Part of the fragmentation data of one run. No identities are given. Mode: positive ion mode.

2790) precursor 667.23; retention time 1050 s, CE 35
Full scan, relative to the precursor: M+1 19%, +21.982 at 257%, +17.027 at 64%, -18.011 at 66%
326.169:75 416.959:154 429.314:153 468.259:105 469.141:46 487.332:143 488.862:179 504.784:541 527.161:999 533.211:50 548.829:336 567.170:44 592.654:439 631.049:95 648.779:197 649.551:50 657.639:287

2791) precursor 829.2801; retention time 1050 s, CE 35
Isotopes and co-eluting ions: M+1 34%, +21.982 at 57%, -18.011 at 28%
232.994:98 429.217:173 461.746:233 486.768:528 525.684:195 591.239:969 684.756:199 732.334:576 747.278:120 749.840:184 780.935:999 810.508:995 811.386:201

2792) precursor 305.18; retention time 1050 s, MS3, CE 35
143.038:89 185.177:77 203.023:71 245.059:999 275.187:45 287.216:83

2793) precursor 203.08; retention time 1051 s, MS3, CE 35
143.024:999

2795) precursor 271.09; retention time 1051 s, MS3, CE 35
141.043:126 145.212:365 161.192:799 201.258:670 243.232:999

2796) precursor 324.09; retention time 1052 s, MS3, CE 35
105.212:98 171.819:151 185.936:152 203.492:189 234.073:539 240.031:131 270.119:173 288.067:999 305.860:215

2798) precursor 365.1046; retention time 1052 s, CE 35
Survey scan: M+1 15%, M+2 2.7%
185.044:134 203.004:809 275.113:124 305.177:999 347.182:807

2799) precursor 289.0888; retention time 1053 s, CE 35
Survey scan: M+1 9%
188.987:999 271.087:807 280.143:257

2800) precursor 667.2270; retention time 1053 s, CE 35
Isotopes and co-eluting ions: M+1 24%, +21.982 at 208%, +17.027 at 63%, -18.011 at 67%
211.094:53 266.974:123 284.184:169 324.799:333 429.189:455 486.963:999 488.156:92 527.121:767 592.825:44 639.317:178

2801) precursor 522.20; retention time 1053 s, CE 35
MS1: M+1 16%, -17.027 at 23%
257.177:53 292.876:40 311.045:57 325.103:723 342.865:312 345.061:83 350.692:65 359.357:75 361.777:60 367.078:41 385.201:96 404.124:97 433.529:56 463.023:69 503.687:215 504.685:999

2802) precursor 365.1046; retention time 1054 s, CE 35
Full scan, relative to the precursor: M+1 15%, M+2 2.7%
186.086:74 202.990:658 204.021:502 247.733:44 275.075:65 276.059:173 290.296:46 305.170:501 306.139:999 322.097:43 336.282:45 347.079:250 348.111:936 349.160:61

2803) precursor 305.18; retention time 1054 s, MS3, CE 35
142.937:122 185.046:73 203.088:81 245.132:999 275.161:41 287.160:90

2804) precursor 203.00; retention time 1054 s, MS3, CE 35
112.010:999 184.795:463

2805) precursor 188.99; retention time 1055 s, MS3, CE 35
124.822:532 171.137:999

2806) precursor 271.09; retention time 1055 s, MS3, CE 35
135.103:109 147.092:999 168.544:170 187.094:238 243.079:932 253.141:150

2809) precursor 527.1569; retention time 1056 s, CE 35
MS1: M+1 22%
347.204:361 365.188:999 467.249:190 509.390:99

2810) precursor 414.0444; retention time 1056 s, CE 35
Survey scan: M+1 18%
189.028:47 294.078:295 301.233:247 302.081:59 324.061:999 396.127:96 404.833:50

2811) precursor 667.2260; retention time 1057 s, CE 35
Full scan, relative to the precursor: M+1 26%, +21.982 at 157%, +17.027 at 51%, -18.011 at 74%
207.002:103 324.850:465 365.331:406 429.097:322 450.757:350 468.527:286 486.595:91 520.309:189 527.394:608 548.700:278 549.377:355 594.821:356 598.500:458 608.203:332 620.976:153 630.814:639 648.890:999

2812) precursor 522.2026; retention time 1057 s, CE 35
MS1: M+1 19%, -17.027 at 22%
324.923:999 377.212:57 383.366:42 411.207:43 425.790:62 431.424:89 432.291:126 433.443:48 451.188:46 486.200:598 486.883:979 502.297:47 504.587:655 505.391:102

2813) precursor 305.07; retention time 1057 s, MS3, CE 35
143.115:80 184.965:81 202.963:48 245.101:999 275.092:44

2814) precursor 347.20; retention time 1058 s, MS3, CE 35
185.020:632 203.180:999 259.040:51 275.202:339 317.125:686 329.108:374

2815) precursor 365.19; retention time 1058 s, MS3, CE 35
185.033:317 203.087:999 275.208:215 305.236:947 335.116:71 347.393:360

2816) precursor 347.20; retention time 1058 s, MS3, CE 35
185.030:999 317.015:312 339.067:79

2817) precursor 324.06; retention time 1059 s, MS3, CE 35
149.504:68 186.015:70 216.190:83 233.839:999 257.931:95 269.640:71 288.045:487 306.051:814

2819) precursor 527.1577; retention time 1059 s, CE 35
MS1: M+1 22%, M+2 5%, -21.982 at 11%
347.139:434 365.179:999 467.265:251 509.276:126

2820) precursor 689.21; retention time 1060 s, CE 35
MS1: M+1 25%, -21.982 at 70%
347.210:249 365.168:296 509.314:370 527.264:999 528.154:42 629.303:371 630.366:42 671.282:60

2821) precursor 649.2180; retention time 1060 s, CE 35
307.271:858 409.269:999

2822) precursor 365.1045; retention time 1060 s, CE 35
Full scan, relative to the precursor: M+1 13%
204.209:59 248.047:44 276.240:80 305.137:285 306.351:999 307.143:142 347.287:456 348.265:289 349.274:97

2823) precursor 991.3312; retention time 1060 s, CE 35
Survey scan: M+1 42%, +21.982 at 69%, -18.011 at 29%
485.307:999

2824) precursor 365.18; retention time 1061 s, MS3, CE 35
184.962:881 203.116:881 245.141:220 275.062:92 305.092:999 347.302:94

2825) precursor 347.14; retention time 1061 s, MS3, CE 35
185.052:999 286.970:92 317.089:167

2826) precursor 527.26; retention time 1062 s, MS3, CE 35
346.999:274 365.208:999 407.088:151 467.196:161 509.477:64

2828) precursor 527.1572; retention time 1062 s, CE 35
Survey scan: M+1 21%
347.123:487 365.212:999 467.293:251 509.284:105

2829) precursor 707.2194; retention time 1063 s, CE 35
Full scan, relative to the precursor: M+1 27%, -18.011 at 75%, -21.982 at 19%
365.201:999 689.178:62

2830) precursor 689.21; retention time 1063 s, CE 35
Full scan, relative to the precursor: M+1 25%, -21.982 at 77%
347.152:176 365.252:220 509.271:383 510.314:42 527.232:999 629.268:258 671.353:55

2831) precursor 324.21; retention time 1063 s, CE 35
268.148:999

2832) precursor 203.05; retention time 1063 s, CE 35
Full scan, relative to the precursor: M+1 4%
112.984:408 142.984:171 185.055:999 186.041:65 188.199:43

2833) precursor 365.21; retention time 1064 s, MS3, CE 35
184.991:449 203.088:999 275.234:119 305.124:771 347.128:232

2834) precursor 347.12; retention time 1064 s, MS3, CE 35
185.064:999

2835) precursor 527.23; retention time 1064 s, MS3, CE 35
347.259:532 365.305:999 467.384:227

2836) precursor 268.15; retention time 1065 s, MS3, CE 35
212.089:999 252.227:57

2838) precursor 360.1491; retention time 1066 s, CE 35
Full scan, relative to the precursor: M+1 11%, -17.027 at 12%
288.879:50 324.961:999 342.064:100 342.917:110

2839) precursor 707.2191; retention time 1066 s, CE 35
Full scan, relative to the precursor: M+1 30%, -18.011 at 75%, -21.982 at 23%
365.281:999

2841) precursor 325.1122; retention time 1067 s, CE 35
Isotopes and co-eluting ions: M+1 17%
268.177:999 269.219:230 288.973:99

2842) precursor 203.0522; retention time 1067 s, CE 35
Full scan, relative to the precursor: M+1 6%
81.036:49 112.914:345 143.108:620 147.013:100 155.061:54 156.947:325 157.874:66 160.996:149 173.061:141 175.227:71 185.089:999

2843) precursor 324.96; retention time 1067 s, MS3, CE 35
126.918:87 144.993:424 162.856:999 205.096:100 289.027:202

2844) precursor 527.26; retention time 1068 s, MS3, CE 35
347.201:419 365.203:999 437.139:59 467.207:419

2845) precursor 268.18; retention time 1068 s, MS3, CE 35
212.149:999 252.110:50

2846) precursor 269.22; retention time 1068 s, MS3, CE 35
212.116:467 213.119:999 253.131:105

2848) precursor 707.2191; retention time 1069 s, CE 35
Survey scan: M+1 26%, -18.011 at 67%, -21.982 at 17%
365.236:999

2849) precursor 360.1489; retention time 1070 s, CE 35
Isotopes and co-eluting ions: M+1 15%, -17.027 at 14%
324.875:999 342.055:84 342.944:92

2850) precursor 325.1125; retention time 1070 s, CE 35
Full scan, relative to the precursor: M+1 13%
268.172:999 269.235:357 288.888:125

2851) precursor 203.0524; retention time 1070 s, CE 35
112.941:350 124.974:64 142.956:231 157.184:41 158.026:70 159.013:77 167.010:79 185.041:999

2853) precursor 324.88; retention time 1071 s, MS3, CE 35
127.172:56 144.961:749 162.734:999 211.244:93 241.266:221 246.493:86 258.532:75 270.993:509 288.868:703

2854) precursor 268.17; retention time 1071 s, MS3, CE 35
212.058:999 252.135:50

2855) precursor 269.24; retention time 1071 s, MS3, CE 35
212.289:286 213.189:999

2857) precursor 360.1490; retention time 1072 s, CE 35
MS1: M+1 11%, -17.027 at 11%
324.900:999 342.053:79 342.954:72

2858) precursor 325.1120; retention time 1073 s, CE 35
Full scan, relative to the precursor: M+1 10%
212.132:43 268.184:999 269.268:427 270.988:59 288.825:346

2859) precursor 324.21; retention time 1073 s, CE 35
268.163:999

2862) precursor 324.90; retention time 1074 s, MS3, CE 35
108.894:103 144.964:213 162.774:999 163.525:71 229.931:74 259.224:43 271.001:843 288.857:830 306.550:97

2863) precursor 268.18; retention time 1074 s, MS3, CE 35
212.082:999 252.217:72

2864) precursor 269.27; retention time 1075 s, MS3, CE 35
185.170:44 212.058:318 213.047:999

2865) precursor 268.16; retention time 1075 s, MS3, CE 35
212.129:999 252.156:76

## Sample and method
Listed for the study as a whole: food metagenome, blank sample
Instrument: LTQ-FT (Thermo Fisher Scientific)
Sample: organism: food metagenome; food: Bread
Study: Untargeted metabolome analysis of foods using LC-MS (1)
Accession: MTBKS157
